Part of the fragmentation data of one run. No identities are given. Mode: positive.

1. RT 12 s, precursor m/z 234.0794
<pre>
[84.956,43]
[105.031,44]
[117.992,32]
[142.996,32]
[150.065,44]
[163.057,40]
[173.002,47]
[176.929,44]
[181.036,100]
[182.979,32]
[187.071,47]
[187.102,29]
[207.052,79]
[210.964,53]
[214.915,29]
[216.955,47]
[218.068,35]
[219.012,28]
[221.065,32]
[226.066,35]
[228.083,42]
[228.958,28]
</pre>

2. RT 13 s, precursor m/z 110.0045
<pre>
[82.008,82]
[82.048,4]
[86.988,74]
[87.990,6]
[95.004,4]
[96.987,11]
[100.020,100]
[101.021,10]
[104.999,80]
[105.997,9]
[110.005,84]
</pre>

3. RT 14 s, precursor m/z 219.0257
<pre>
[146.070,3]
[146.987,2]
[147.009,3]
[155.026,4]
[161.023,9]
[168.004,6]
[170.032,4]
[175.002,2]
[177.017,4]
[178.022,3]
[182.032,7]
[187.012,3]
[189.001,4]
[191.038,10]
[191.166,3]
[195.012,8]
[199.040,2]
[200.042,20]
[200.248,4]
[201.075,3]
[209.046,12]
[219.026,100]
</pre>

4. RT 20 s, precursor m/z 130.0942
<pre>
[84.040,100]
[112.083,26]
[130.092,18]
</pre>

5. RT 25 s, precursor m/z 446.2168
<pre>
[86.091,18]
[132.098,100]
[133.104,16]
[149.058,7]
[204.096,4]
[213.040,5]
[233.081,8]
[234.079,6]
[245.068,5]
[253.017,5]
[328.082,5]
[337.100,6]
[362.408,5]
[371.989,4]
</pre>

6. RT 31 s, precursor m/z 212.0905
<pre>
[105.029,33]
[125.030,10]
[126.028,7]
[126.051,27]
[133.012,6]
[143.992,7]
[146.952,5]
[149.029,6]
[149.058,43]
[150.060,20]
[171.005,8]
[173.006,4]
[184.019,7]
[195.017,5]
[199.995,10]
[212.087,100]
</pre>

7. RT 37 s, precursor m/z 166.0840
<pre>
[84.955,11]
[102.967,5]
[105.058,8]
[107.043,7]
[109.094,7]
[118.937,13]
[120.078,100]
[121.082,6]
[125.984,12]
[131.048,7]
[143.031,6]
[143.997,10]
[149.057,6]
[152.039,9]
[163.022,11]
[166.085,58]
</pre>

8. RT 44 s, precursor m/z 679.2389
<pre>
[161.058,5]
[337.106,23]
[338.109,10]
[339.074,5]
[365.136,100]
[366.138,31]
[367.139,8]
[377.428,5]
[452.845,4]
[469.940,5]
[480.387,5]
[481.072,4]
[586.918,4]
[636.741,4]
</pre>

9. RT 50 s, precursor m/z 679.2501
<pre>
[169.045,4]
[337.105,22]
[338.116,19]
[365.134,100]
[366.138,29]
[367.143,7]
[452.011,4]
[519.974,5]
[525.440,5]
</pre>

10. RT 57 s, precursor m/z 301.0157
<pre>
[186.087,16]
[187.091,4]
[204.035,6]
[221.058,100]
[222.061,9]
[223.055,17]
[299.136,5]
[301.017,25]
</pre>

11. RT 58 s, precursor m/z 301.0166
<pre>
[185.084,8]
[186.089,14]
[204.021,5]
[221.058,100]
[222.058,9]
[223.055,23]
[301.012,12]
</pre>

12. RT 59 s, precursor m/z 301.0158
<pre>
[186.089,31]
[187.093,8]
[203.992,4]
[204.035,6]
[221.058,100]
[222.061,17]
[223.052,35]
</pre>

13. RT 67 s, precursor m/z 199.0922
<pre>
[105.031,8]
[123.041,7]
[135.068,7]
[153.127,11]
[153.948,5]
[156.059,5]
[158.960,12]
[174.975,16]
[175.969,6]
[176.967,7]
[181.036,7]
[181.082,8]
[183.111,7]
[188.921,11]
[190.960,9]
[192.970,10]
[199.090,100]
</pre>

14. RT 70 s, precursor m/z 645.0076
<pre>
[149.058,62]
[157.079,49]
[193.107,79]
[252.137,46]
[258.064,56]
[332.151,100]
[350.846,56]
[372.053,77]
[395.461,59]
[400.088,54]
[415.899,56]
[435.109,54]
[438.821,46]
[441.851,64]
[451.013,69]
[473.000,56]
[473.033,67]
[529.469,54]
[536.490,51]
[542.818,59]
[606.270,56]
[632.583,49]
</pre>

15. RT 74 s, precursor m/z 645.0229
<pre>
[149.051,24]
[318.865,46]
[327.122,29]
[332.045,25]
[337.102,100]
[351.075,21]
[354.916,28]
[362.027,37]
[364.927,36]
[379.026,32]
[400.941,21]
[407.001,28]
[415.980,24]
[425.070,29]
[471.871,24]
[477.769,28]
[497.811,21]
[502.852,24]
[502.910,29]
[512.773,24]
[545.100,25]
</pre>

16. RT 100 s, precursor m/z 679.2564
<pre>
[143.103,5]
[337.107,62]
[338.095,6]
[363.211,4]
[364.192,9]
[365.136,100]
[365.190,8]
[366.143,16]
[390.346,6]
[415.092,5]
[417.144,7]
[435.049,5]
[445.122,4]
[487.036,8]
[497.972,5]
[502.660,6]
[526.403,6]
[529.012,7]
[535.147,5]
[550.925,5]
[563.883,5]
[643.840,5]
</pre>

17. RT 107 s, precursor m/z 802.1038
<pre>
[181.083,100]
[182.089,14]
[183.097,14]
[420.937,4]
[449.550,6]
[482.524,6]
[496.516,8]
[560.807,7]
[602.899,6]
[617.922,5]
[622.022,6]
[643.997,8]
[645.019,7]
[664.518,4]
</pre>

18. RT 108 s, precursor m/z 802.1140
<pre>
[181.082,100]
[182.063,7]
[182.085,13]
[183.076,5]
[183.100,22]
[337.105,12]
[361.034,6]
[365.138,6]
[468.978,5]
[491.130,5]
[495.132,6]
[512.137,5]
[537.874,5]
[546.914,5]
[547.070,5]
[567.833,6]
[609.003,5]
[625.493,10]
[632.616,5]
[644.022,11]
[645.019,8]
[649.368,5]
</pre>

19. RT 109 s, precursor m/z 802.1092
<pre>
[181.079,100]
[182.088,16]
[183.078,7]
[183.103,7]
[323.054,5]
[337.086,4]
[396.969,4]
[418.838,4]
[491.524,5]
[529.848,7]
[550.919,5]
[594.684,4]
[644.008,12]
[645.023,5]
[683.369,6]
[705.985,7]
[723.076,4]
[748.844,5]
[778.883,4]
</pre>

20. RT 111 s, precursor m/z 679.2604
<pre>
[209.075,7]
[265.141,7]
[291.056,5]
[326.900,4]
[337.106,51]
[338.105,6]
[339.098,4]
[343.033,5]
[365.138,100]
[366.136,39]
[367.073,6]
[367.143,8]
[410.942,6]
[428.060,4]
[451.039,4]
[491.980,6]
[493.090,4]
[506.949,4]
[516.505,4]
[546.913,5]
[560.480,4]
[607.862,5]
</pre>

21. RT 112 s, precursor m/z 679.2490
<pre>
[337.104,47]
[337.143,5]
[338.106,14]
[363.171,5]
[365.134,100]
[366.142,25]
[418.931,4]
[463.559,5]
[512.493,4]
[522.105,4]
[551.602,10]
</pre>

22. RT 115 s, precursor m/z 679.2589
<pre>
[337.106,67]
[338.106,15]
[365.134,100]
[366.137,20]
[367.135,5]
[368.156,5]
[405.007,4]
[413.183,4]
[468.959,5]
[486.090,5]
[524.961,6]
</pre>

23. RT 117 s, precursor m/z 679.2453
<pre>
[179.079,6]
[265.069,5]
[289.962,5]
[324.879,8]
[337.102,70]
[338.105,6]
[339.106,7]
[365.134,100]
[366.141,40]
[367.138,10]
[391.980,7]
[392.924,6]
[432.958,6]
[449.045,5]
[451.522,6]
[452.914,5]
[498.016,6]
[504.057,6]
[567.870,8]
[573.433,9]
[595.074,5]
[622.045,5]
</pre>

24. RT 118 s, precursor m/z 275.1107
<pre>
[166.120,9]
[178.011,7]
[191.021,8]
[198.935,6]
[223.098,5]
[234.951,6]
[236.938,7]
[252.912,11]
[257.984,7]
[259.118,13]
[268.926,7]
[270.929,7]
[275.111,100]
</pre>

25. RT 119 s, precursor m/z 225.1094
<pre>
[105.030,15]
[123.079,5]
[131.973,12]
[136.998,5]
[159.966,5]
[166.130,6]
[172.952,6]
[177.951,5]
[183.909,6]
[185.919,5]
[190.963,5]
[225.108,100]
</pre>

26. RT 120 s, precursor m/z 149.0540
<pre>
[105.030,100]
[130.004,15]
[141.018,17]
</pre>

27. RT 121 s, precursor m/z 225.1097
<pre>
[88.965,4]
[90.057,7]
[146.962,5]
[161.058,7]
[161.114,4]
[163.112,6]
[165.044,4]
[189.112,4]
[195.060,8]
[197.188,4]
[200.943,7]
[204.051,7]
[207.096,8]
[207.130,4]
[209.148,10]
[225.108,100]
</pre>

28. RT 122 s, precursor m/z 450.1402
<pre>
[139.008,7]
[149.055,5]
[151.034,11]
[155.064,7]
[175.085,4]
[189.074,8]
[216.971,7]
[271.069,5]
[273.072,5]
[285.086,5]
[291.088,5]
[302.948,5]
[303.088,100]
[304.090,19]
[338.895,8]
[360.967,6]
[389.032,5]
[392.968,6]
[397.112,5]
[411.005,5]
[446.022,5]
[448.217,4]
</pre>

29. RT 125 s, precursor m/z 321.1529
<pre>
[105.012,5]
[132.957,4]
[175.026,5]
[189.050,3]
[192.899,5]
[226.024,3]
[228.984,4]
[246.987,4]
[277.035,3]
[300.133,4]
[303.142,63]
[304.141,9]
[305.116,4]
[305.145,12]
[306.131,3]
[319.183,4]
[321.153,100]
</pre>

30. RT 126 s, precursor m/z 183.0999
<pre>
[81.063,11]
[99.037,11]
[107.081,15]
[113.963,19]
[119.081,19]
[123.077,9]
[125.058,36]
[133.029,14]
[136.878,10]
[137.093,33]
[140.950,9]
[141.958,26]
[151.013,8]
[151.062,10]
[155.107,28]
[159.966,40]
[162.032,15]
[165.090,34]
[167.102,17]
[177.946,9]
[177.984,9]
[183.099,100]
</pre>

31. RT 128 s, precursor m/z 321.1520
<pre>
[139.035,5]
[177.054,3]
[179.005,3]
[181.080,3]
[183.033,5]
[195.967,2]
[201.085,3]
[207.078,3]
[234.071,3]
[261.107,4]
[288.068,3]
[291.002,3]
[301.069,3]
[303.142,41]
[304.144,16]
[319.143,8]
[321.150,100]
</pre>

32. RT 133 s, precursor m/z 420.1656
<pre>
[124.047,7]
[137.022,9]
[139.036,10]
[148.044,8]
[149.056,6]
[151.039,11]
[152.056,8]
[173.056,6]
[205.094,8]
[228.035,8]
[228.943,11]
[276.090,8]
[301.060,6]
[303.090,100]
[304.091,30]
[318.906,7]
[359.144,7]
[359.212,8]
[360.114,7]
[361.118,7]
[367.087,8]
[391.155,7]
</pre>

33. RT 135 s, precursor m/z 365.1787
<pre>
[149.055,2]
[192.084,2]
[203.055,2]
[206.091,2]
[218.054,2]
[243.102,3]
[249.105,2]
[251.095,2]
[254.105,3]
[275.957,2]
[276.120,2]
[288.996,2]
[293.205,2]
[298.083,4]
[314.087,3]
[321.123,2]
[325.056,2]
[325.089,3]
[327.102,2]
[347.168,20]
[363.164,6]
[365.178,100]
</pre>

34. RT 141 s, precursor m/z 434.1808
<pre>
[139.015,4]
[151.040,12]
[151.077,4]
[163.038,5]
[187.057,4]
[193.047,5]
[217.081,5]
[223.063,4]
[285.074,7]
[303.087,100]
[304.090,10]
[425.023,4]
</pre>

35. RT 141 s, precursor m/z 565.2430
<pre>
[83.085,5]
[159.070,5]
[251.124,100]
[252.127,20]
[261.133,5]
[265.109,5]
[295.076,7]
[302.173,5]
[303.086,17]
[304.084,12]
[313.061,5]
[326.080,6]
[337.103,35]
[359.215,5]
[365.145,7]
[385.161,5]
[410.124,5]
[435.157,6]
[469.197,5]
[489.580,9]
[499.657,5]
[519.353,7]
</pre>

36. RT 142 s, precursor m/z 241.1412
<pre>
[99.046,6]
[123.036,6]
[124.075,6]
[126.049,4]
[136.081,5]
[148.067,6]
[153.015,4]
[159.079,5]
[160.917,6]
[162.081,6]
[167.015,5]
[171.126,5]
[177.146,7]
[191.064,6]
[194.082,10]
[206.110,4]
[207.093,7]
[223.089,6]
[223.121,4]
[224.136,5]
[237.061,8]
[241.139,100]
</pre>

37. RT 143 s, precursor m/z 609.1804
<pre>
[185.124,3]
[205.039,3]
[267.089,4]
[290.272,4]
[295.116,3]
[297.131,8]
[337.105,18]
[353.192,3]
[365.090,7]
[365.132,7]
[368.072,4]
[386.128,5]
[399.189,4]
[426.672,3]
[455.654,3]
[469.061,3]
[476.113,4]
[484.125,5]
[487.198,3]
[488.158,3]
[606.168,5]
[609.178,100]
</pre>

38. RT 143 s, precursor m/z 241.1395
<pre>
[106.024,4]
[125.091,5]
[126.049,17]
[151.132,5]
[169.039,3]
[175.076,4]
[181.047,5]
[189.121,11]
[191.022,4]
[194.129,8]
[195.123,6]
[197.056,7]
[197.123,9]
[205.955,4]
[207.087,4]
[207.141,11]
[208.075,7]
[223.106,30]
[226.179,9]
[230.102,7]
[233.073,4]
[241.139,100]
</pre>

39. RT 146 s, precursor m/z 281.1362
<pre>
[159.083,7]
[184.077,7]
[186.016,7]
[188.067,6]
[213.060,11]
[232.093,8]
[234.085,5]
[235.130,5]
[238.922,5]
[240.064,7]
[246.792,5]
[251.007,6]
[259.024,5]
[261.075,12]
[263.129,9]
[265.140,23]
[268.074,9]
[270.058,10]
[270.087,12]
[279.082,11]
[279.115,7]
[281.136,100]
</pre>

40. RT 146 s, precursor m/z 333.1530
<pre>
[86.097,8]
[105.026,13]
[142.092,6]
[149.058,100]
[150.054,6]
[151.104,6]
[169.062,7]
[181.047,5]
[182.078,5]
[215.070,10]
[217.003,6]
[249.043,5]
[255.100,6]
[268.063,5]
[286.120,7]
[289.062,6]
[291.116,5]
[302.163,9]
[321.288,11]
[326.101,6]
[331.135,50]
[333.152,72]
</pre>

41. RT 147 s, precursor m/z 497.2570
<pre>
[181.046,8]
[185.078,3]
[249.112,3]
[251.081,6]
[269.142,3]
[279.071,3]
[283.154,8]
[317.155,3]
[337.105,4]
[338.106,5]
[343.111,5]
[349.134,5]
[350.134,3]
[453.202,15]
[454.199,7]
[463.246,3]
[473.652,4]
[479.208,3]
[479.250,22]
[480.253,6]
[495.233,4]
[497.256,100]
</pre>

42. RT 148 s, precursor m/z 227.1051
<pre>
[109.095,14]
[136.902,6]
[149.055,8]
[153.089,8]
[161.064,19]
[164.981,9]
[184.130,6]
[184.969,8]
[186.956,6]
[189.038,6]
[191.079,6]
[197.010,6]
[203.057,7]
[204.970,10]
[205.092,6]
[208.204,9]
[209.117,7]
[209.953,6]
[211.097,8]
[212.078,7]
[217.088,11]
[227.104,100]
</pre>

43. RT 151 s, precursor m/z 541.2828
<pre>
[101.067,4]
[151.037,15]
[167.070,9]
[225.110,9]
[245.074,4]
[249.105,10]
[265.098,5]
[281.136,11]
[283.152,12]
[297.160,6]
[313.093,7]
[320.198,5]
[337.104,22]
[338.114,4]
[365.664,4]
[486.084,4]
[497.241,23]
[498.210,5]
[523.264,6]
[539.182,26]
[539.268,4]
[541.282,100]
</pre>

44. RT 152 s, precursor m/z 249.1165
<pre>
[85.060,4]
[111.073,4]
[145.060,5]
[147.071,7]
[163.119,5]
[170.067,4]
[183.026,6]
[185.117,5]
[195.096,5]
[198.038,6]
[203.062,4]
[203.147,5]
[204.076,7]
[206.097,5]
[209.115,4]
[218.090,5]
[227.105,15]
[228.098,7]
[231.137,4]
[238.065,5]
[247.089,4]
[249.114,100]
</pre>

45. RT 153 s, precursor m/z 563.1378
<pre>
[181.053,4]
[213.046,4]
[231.052,6]
[249.068,15]
[337.105,99]
[337.169,6]
[338.108,16]
[339.174,8]
[346.194,4]
[365.086,13]
[387.133,43]
[388.136,8]
[527.156,6]
[563.140,100]
</pre>

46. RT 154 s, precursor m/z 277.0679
<pre>
[81.065,4]
[99.037,5]
[119.081,7]
[129.049,30]
[130.054,4]
[136.982,4]
[141.113,5]
[151.069,5]
[163.074,5]
[181.122,5]
[187.035,4]
[201.098,6]
[201.988,5]
[204.068,10]
[220.101,6]
[235.083,5]
[237.060,5]
[255.077,8]
[259.097,7]
[259.174,5]
[261.125,10]
[277.069,100]
</pre>

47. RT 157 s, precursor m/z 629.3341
<pre>
[147.077,5]
[199.994,6]
[253.152,5]
[283.165,9]
[313.163,6]
[327.252,5]
[337.104,18]
[353.191,6]
[367.184,7]
[369.220,7]
[382.145,6]
[397.911,5]
[402.651,6]
[440.654,7]
[441.938,6]
[445.144,6]
[511.111,6]
[585.290,10]
[586.276,7]
[611.326,18]
[627.319,9]
[629.331,100]
</pre>

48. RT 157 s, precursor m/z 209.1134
<pre>
[105.030,31]
[119.089,7]
[127.074,11]
[133.103,17]
[149.059,27]
[149.095,11]
[151.050,8]
[151.069,12]
[159.067,7]
[163.143,10]
[164.113,5]
[167.063,5]
[177.039,6]
[191.145,10]
[193.067,7]
[203.071,9]
[209.116,100]
</pre>

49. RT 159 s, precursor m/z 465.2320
<pre>
[135.113,19]
[143.118,6]
[145.048,10]
[153.124,16]
[163.058,10]
[184.082,8]
[184.111,7]
[218.094,7]
[220.102,6]
[255.019,7]
[255.082,7]
[261.154,8]
[267.153,8]
[294.103,6]
[297.114,11]
[314.096,7]
[367.210,8]
[370.122,7]
[405.148,7]
[463.248,9]
[463.293,8]
[465.230,100]
</pre>

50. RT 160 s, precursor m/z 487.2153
<pre>
[167.069,4]
[173.079,5]
[181.062,5]
[207.054,5]
[217.103,5]
[232.074,8]
[239.083,4]
[261.108,5]
[267.154,8]
[278.149,5]
[306.379,6]
[321.116,5]
[324.116,4]
[347.106,7]
[365.402,5]
[401.144,11]
[411.071,6]
[429.263,5]
[466.774,5]
[485.252,8]
[485.295,4]
[487.215,100]
</pre>

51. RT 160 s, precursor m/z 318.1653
<pre>
[109.056,9]
[143.107,16]
[149.056,50]
[150.053,12]
[151.061,13]
[172.091,9]
[177.054,17]
[181.056,12]
[199.099,10]
[242.065,9]
[251.090,9]
[252.076,10]
[252.204,14]
[270.204,18]
[271.208,13]
[273.121,25]
[298.149,9]
[299.184,16]
[315.658,9]
[316.161,12]
[316.222,11]
[318.164,100]
</pre>

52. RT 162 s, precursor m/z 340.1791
<pre>
[83.040,2]
[87.041,2]
[124.037,2]
[144.075,3]
[163.072,5]
[181.050,7]
[215.105,2]
[257.064,2]
[283.166,2]
[290.064,2]
[294.142,2]
[297.099,2]
[337.108,3]
[337.672,3]
[338.107,38]
[338.163,4]
[340.179,100]
</pre>

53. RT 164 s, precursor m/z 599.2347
<pre>
[133.097,4]
[137.056,5]
[181.049,100]
[182.049,8]
[199.058,14]
[257.139,9]
[283.113,4]
[283.151,5]
[285.130,13]
[325.094,5]
[337.107,19]
[343.101,35]
[344.110,7]
[599.241,8]
</pre>

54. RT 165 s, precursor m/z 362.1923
<pre>
[89.057,4]
[113.058,2]
[133.019,3]
[133.079,4]
[137.095,2]
[157.975,2]
[163.070,3]
[163.114,3]
[167.062,4]
[178.996,2]
[254.995,2]
[283.021,2]
[299.016,2]
[314.022,3]
[315.137,2]
[316.205,3]
[326.121,2]
[345.167,3]
[351.212,3]
[360.183,7]
[360.218,3]
[362.193,100]
</pre>

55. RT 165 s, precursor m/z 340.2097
<pre>
[80.045,6]
[87.040,6]
[89.037,10]
[89.055,60]
[107.065,8]
[124.078,14]
[133.084,38]
[141.088,5]
[146.094,6]
[155.100,26]
[163.071,35]
[164.101,8]
[177.109,12]
[181.047,9]
[191.116,5]
[219.013,5]
[227.050,7]
[270.048,5]
[309.176,6]
[322.121,7]
[325.099,6]
[338.108,100]
</pre>

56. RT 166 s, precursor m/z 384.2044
<pre>
[95.047,1]
[102.961,1]
[132.076,1]
[133.085,2]
[151.074,1]
[166.094,1]
[209.120,1]
[210.107,1]
[219.090,1]
[223.050,1]
[229.002,1]
[237.020,1]
[242.048,1]
[328.664,1]
[331.173,1]
[351.032,2]
[381.150,1]
[381.693,2]
[381.719,2]
[382.153,1]
[382.194,2]
[384.206,100]
</pre>

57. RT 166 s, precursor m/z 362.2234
<pre>
[80.049,55]
[87.036,17]
[89.053,100]
[102.057,12]
[111.067,13]
[124.077,55]
[130.044,13]
[133.081,80]
[133.101,13]
[134.082,17]
[151.065,13]
[155.099,72]
[156.100,27]
[163.077,45]
[168.103,18]
[177.112,45]
[199.129,36]
[221.136,30]
[260.158,12]
[265.166,20]
[293.100,14]
[349.073,15]
</pre>

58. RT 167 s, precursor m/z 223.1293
<pre>
[105.031,11]
[125.093,3]
[140.070,5]
[158.973,5]
[163.104,8]
[171.039,4]
[178.053,3]
[180.008,6]
[187.967,5]
[205.122,3]
[207.137,4]
[215.028,4]
[223.129,100]
</pre>

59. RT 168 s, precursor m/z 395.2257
<pre>
[89.055,79]
[133.083,89]
[144.074,100]
[165.087,8]
[166.090,81]
[177.058,6]
[177.112,50]
[188.068,6]
[188.099,49]
[199.124,14]
[210.118,29]
[211.091,10]
[221.137,12]
[227.054,7]
[232.129,11]
[245.066,12]
[293.133,6]
[375.202,14]
[378.173,6]
[392.684,7]
[393.116,6]
[393.193,41]
</pre>

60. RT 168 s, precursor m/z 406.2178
<pre>
[87.040,1]
[109.097,1]
[117.090,1]
[122.067,1]
[133.083,1]
[144.076,2]
[149.055,1]
[166.086,2]
[167.088,1]
[168.062,1]
[177.103,1]
[188.075,1]
[210.112,1]
[232.125,1]
[251.138,1]
[254.143,1]
[255.123,1]
[272.152,4]
[307.187,1]
[403.709,7]
[404.217,4]
[406.218,100]
</pre>

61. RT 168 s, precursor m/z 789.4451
<pre>
[131.081,1]
[175.098,1]
[219.145,1]
[273.158,1]
[300.156,1]
[383.195,1]
[395.216,2]
[423.192,1]
[445.195,2]
[487.086,1]
[501.211,3]
[599.277,8]
[600.282,1]
[603.198,2]
[686.738,1]
[694.792,1]
[745.381,1]
[758.942,1]
[785.497,2]
[786.490,2]
[787.426,1]
[789.446,100]
</pre>

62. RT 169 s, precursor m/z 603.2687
<pre>
[245.069,11]
[263.080,12]
[415.164,100]
[416.167,23]
[417.170,5]
</pre>

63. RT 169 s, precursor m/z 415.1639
<pre>
[89.054,30]
[124.078,7]
[133.085,39]
[144.075,35]
[166.090,21]
[171.032,6]
[175.089,6]
[177.111,22]
[188.102,25]
[189.048,11]
[210.113,12]
[227.056,24]
[243.156,7]
[245.070,47]
[263.081,96]
[264.078,5]
[268.218,5]
[281.097,5]
[327.197,5]
[413.208,29]
[413.256,7]
[415.165,100]
</pre>

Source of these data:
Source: Homo sapiens
Mass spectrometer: maXis
This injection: clinical group: healthy; material: skin
Project: DrugMetabolism
